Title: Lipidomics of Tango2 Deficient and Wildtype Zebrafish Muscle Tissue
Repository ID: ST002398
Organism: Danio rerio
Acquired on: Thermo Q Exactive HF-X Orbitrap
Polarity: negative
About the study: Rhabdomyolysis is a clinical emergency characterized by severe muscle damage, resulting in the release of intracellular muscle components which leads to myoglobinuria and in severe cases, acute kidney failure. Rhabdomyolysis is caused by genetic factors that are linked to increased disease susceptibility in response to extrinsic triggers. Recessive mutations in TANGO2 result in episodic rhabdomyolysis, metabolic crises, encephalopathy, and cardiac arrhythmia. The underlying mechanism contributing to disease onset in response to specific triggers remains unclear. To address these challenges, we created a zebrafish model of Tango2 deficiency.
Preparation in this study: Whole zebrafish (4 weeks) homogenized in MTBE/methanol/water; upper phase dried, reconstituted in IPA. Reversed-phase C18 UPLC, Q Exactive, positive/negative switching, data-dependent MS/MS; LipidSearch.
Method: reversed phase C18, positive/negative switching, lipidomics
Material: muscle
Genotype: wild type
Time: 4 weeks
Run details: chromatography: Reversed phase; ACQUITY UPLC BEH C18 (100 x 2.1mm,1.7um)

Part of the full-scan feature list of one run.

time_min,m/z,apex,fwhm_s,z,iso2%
4.96,651.3246,3.6e5,14,-,-
4.96,502.0838,2.3e5,13,-,-
4.96,304.9836,2.2e5,9,-,-
4.96,294.1829,2.2e5,23,-,-
4.99,735.5841,5.3e5,57,-,-
4.99,418.1599,4.2e5,14,-,-
5.04,506.3262,3.5e5,17,-,-
5.04,235.9260,2.9e5,39,-,-
5.04,412.1703,2.6e5,17,-,-
5.04,297.1530,2.0e5,7,-,-
5.06,491.1890,6.1e5,13,-,-
5.06,486.1888,4.0e5,14,-,-
5.06,497.2239,3.0e5,17,-,-
5.06,434.0261,2.4e5,52,-,-
5.06,491.0495,2.2e5,24,-,-
5.08,201.8019,6.2e5,46,-,-
5.08,745.6120,6.0e5,60,1,-
5.11,506.1664,3.7e5,9,-,-
5.13,301.6890,5.7e5,22,-,-
5.13,425.3640,3.2e5,23,-,-
5.13,471.0247,2.5e5,65,-,-
5.13,669.4592,1.9e5,17,-,-
5.13,305.0023,1.8e5,22,-,-
5.13,248.9956,1.8e5,16,-,-
5.13,346.9940,1.6e5,16,-,-
5.13,254.9863,1.5e5,17,-,-
5.16,319.8171,2.0e5,16,-,-
5.18,863.5268,1.1e6,23,-,-
5.18,402.0592,4.1e5,16,-,-
5.18,242.1762,2.5e5,46,-,-
5.18,861.5992,2.2e5,20,-,-
5.20,329.2494,1.4e6,14,1,-
5.20,500.1197,3.6e5,11,-,-
5.20,404.0561,3.5e5,16,-,-
5.20,741.4990,2.3e5,10,-,-
5.20,465.3955,1.7e5,10,-,-
5.23,494.0849,7.9e5,13,-,-
5.23,355.2644,2.2e5,7,-,-
5.25,817.5313,1.4e6,11,1,-
5.25,223.8392,3.8e5,67,-,-
5.25,516.1069,2.8e5,13,-,-
5.27,381.3379,1.9e5,9,-,-
5.30,219.8915,2.1e5,13,-,-
5.30,284.9968,1.2e5,9,-,-
5.32,767.5161,9.8e5,10,1,-
5.32,466.0910,9.2e5,13,1,88
5.32,428.0743,4.2e5,13,-,-
5.32,430.0716,3.5e5,17,-,-
5.32,470.0846,2.8e5,12,-,-
5.37,843.5500,5.6e5,6,1,-
5.37,819.0809,3.8e5,251,-,-
5.37,864.5250,3.6e5,12,-,-
5.37,862.5275,3.4e5,24,-,-
5.37,367.0346,2.9e5,122,-,-
5.39,218.9246,5.5e5,16,-,-
5.39,888.5810,2.2e5,14,-,-
5.42,218.9340,4.2e5,10,-,-
5.42,361.0091,2.8e5,32,-,-
5.42,470.1477,2.4e5,17,-,-
5.42,353.0032,1.7e5,13,-,-
5.42,373.0094,1.6e5,7,-,-
5.44,560.0418,2.8e5,37,-,-
5.44,201.8348,2.5e5,57,-,-
5.47,217.8653,3.3e5,53,-,-
5.47,468.1507,3.1e5,27,-,-
5.47,920.1678,2.6e5,27,-,-
5.47,441.2527,1.9e5,9,-,-
5.47,324.9904,1.8e5,30,-,-
5.49,301.6876,4.5e5,28,-,-
5.49,509.4217,3.0e5,36,-,-
5.49,228.9691,2.2e5,47,-,-
5.52,481.0092,3.3e5,17,-,-
5.52,494.3262,2.8e5,20,-,-
5.52,540.0373,2.0e5,25,-,-
5.54,862.6094,1.1e6,30,-,-
5.54,297.8691,2.6e5,38,-,-
5.54,232.9844,1.7e5,14,-,-
5.56,249.9781,2.2e5,14,-,-
5.56,861.0545,2.0e5,17,-,-
5.59,863.5567,6.4e5,30,-,-
5.59,488.1864,5.6e5,26,-,-
5.59,265.8508,2.2e5,20,-,-
5.61,481.2028,5.5e5,7,-,-
5.61,205.8395,5.2e5,43,-,-
5.61,888.0656,3.9e5,266,-,-
5.61,263.8895,3.6e5,35,-,-
5.64,1265.9858,2.0e5,13,-,-
5.64,599.0488,1.7e5,12,-,-
5.66,838.0865,3.5e5,96,-,-
5.66,495.1076,2.9e5,13,-,-
5.66,1466.9779,2.8e5,13,-,-
5.66,225.7984,2.6e5,23,-,-
5.66,844.5529,2.6e5,12,-,-
5.66,226.9712,2.3e5,55,-,-
5.68,320.9966,2.9e5,59,-,-
5.68,861.6115,2.6e5,30,-,-
5.68,203.8318,2.4e5,19,-,-
5.68,856.5373,2.4e5,16,-,-
5.71,207.8366,5.5e5,50,-,-
5.71,299.8662,3.0e5,35,-,-
5.71,319.8172,2.7e5,22,-,-
5.71,405.0157,2.6e5,23,-,-
5.71,321.8141,2.0e5,19,-,-
5.71,612.0395,1.7e5,17,-,-
5.73,863.5068,8.3e5,30,-,-
5.73,496.1024,4.0e5,16,-,-
5.73,863.5931,3.6e5,14,-,-
5.73,796.0850,2.3e5,26,-,-
5.73,365.0031,2.3e5,27,-,-
5.73,220.8451,2.2e5,112,-,-
5.73,227.7953,2.2e5,6,-,-
5.73,358.9945,1.9e5,12,-,-
5.76,755.5166,5.5e5,22,1,-
5.76,823.0755,3.0e5,19,-,-
5.76,299.2593,2.7e5,10,-,-
5.76,381.0154,2.1e5,26,-,-
5.76,324.9909,1.9e5,38,-,-
5.76,248.9957,1.5e5,10,-,-
5.78,218.9328,3.7e5,14,-,-
5.78,862.5235,2.4e5,20,-,-
5.78,379.0004,2.1e5,10,-,-
5.78,246.9997,1.8e5,10,-,-
5.78,428.9976,1.6e5,6,-,-
5.80,819.5481,6.3e5,6,-,-
5.83,781.5321,3.3e5,27,1,-
5.83,381.3379,2.9e5,49,-,-
5.83,415.0183,2.0e5,26,-,-
5.85,863.6102,4.3e5,30,-,-
5.85,1136.2434,3.0e5,11,-,-
5.85,339.1638,3.0e5,11,-,-
5.85,297.2438,2.4e5,19,-,-
5.85,509.4229,1.9e5,9,-,-
5.88,914.5963,8.5e5,17,1,23
5.88,497.4221,5.1e5,19,-,-
5.88,960.6025,4.0e5,14,-,-
5.88,422.0663,3.6e5,13,-,-
5.88,829.5062,3.4e5,11,-,-
5.88,994.6100,3.3e5,7,-,-
5.88,463.4170,3.2e5,13,-,-
5.88,381.2323,3.0e5,29,-,-
5.88,266.9867,2.2e5,12,-,-
5.88,373.0102,2.0e5,11,-,-
5.88,296.9969,1.8e5,11,-,-
5.90,446.1615,4.5e5,13,-,-
5.90,235.9261,2.9e5,46,-,-
5.90,501.0161,2.6e5,139,-,-
5.90,1134.2427,2.6e5,9,-,-
5.90,298.9937,2.4e5,22,-,-
5.92,218.9265,9.6e5,26,-,-
5.92,255.2335,9.0e5,16,-,-
5.92,862.6322,6.9e5,23,-,-
5.92,383.1036,4.2e5,13,-,-
5.92,442.1677,3.3e5,10,-,-
5.92,481.3339,2.3e5,16,-,-
5.92,353.1641,2.1e5,11,-,-
5.92,439.3800,1.9e5,13,-,-
5.92,485.2795,1.9e5,9,-,-
5.95,426.1046,1.4e6,11,-,-
5.95,473.2840,1.4e6,21,1,-
5.95,309.1749,1.1e6,21,-,-
5.95,440.1564,8.6e5,11,-,-
5.95,476.0869,8.2e5,14,-,-
5.95,428.1012,7.8e5,11,-,-
5.95,479.4119,7.4e5,20,1,-
5.95,374.1333,7.0e5,14,-,-
5.95,725.6439,6.5e5,17,1,-
5.95,414.0800,5.5e5,14,-,-
5.95,337.2058,5.0e5,18,-,-
5.95,478.0837,4.8e5,14,-,-
5.95,381.1064,4.8e5,14,-,-
5.95,400.1249,4.7e5,13,-,-
5.95,294.1829,3.0e5,26,-,-
5.95,376.1299,3.0e5,10,-,-
5.95,636.3408,3.0e5,9,-,-
5.95,326.1879,3.0e5,20,-,-
5.95,715.6153,2.9e5,21,-,-
5.95,594.3982,2.7e5,9,-,-
5.95,395.3540,2.5e5,11,-,-
5.95,699.6075,2.5e5,9,-,-
5.95,204.9894,1.9e5,10,-,-
5.95,223.8860,1.8e5,13,-,-
5.95,346.9937,1.7e5,11,-,-
5.97,401.1242,9.6e5,13,-,-
5.97,735.5846,8.0e5,26,1,52
5.97,398.1244,7.7e5,11,-,-
5.97,353.2007,7.1e5,33,-,-
5.97,395.1251,6.8e5,13,-,-
5.97,397.1238,6.1e5,7,-,-
5.97,399.1234,6.1e5,11,-,-
5.97,403.1259,4.4e5,13,-,-
5.97,454.1171,3.9e5,14,-,-
5.97,433.1138,3.8e5,9,-,-
5.97,481.4272,3.8e5,14,-,-
5.97,367.0352,3.5e5,16,-,-
5.97,441.2535,3.4e5,14,-,-
5.97,297.1533,3.3e5,16,-,-
5.97,495.4433,3.2e5,11,-,-
5.97,456.1324,3.0e5,7,-,-
5.97,300.9914,2.5e5,20,-,-
5.97,680.0296,2.1e5,20,-,-
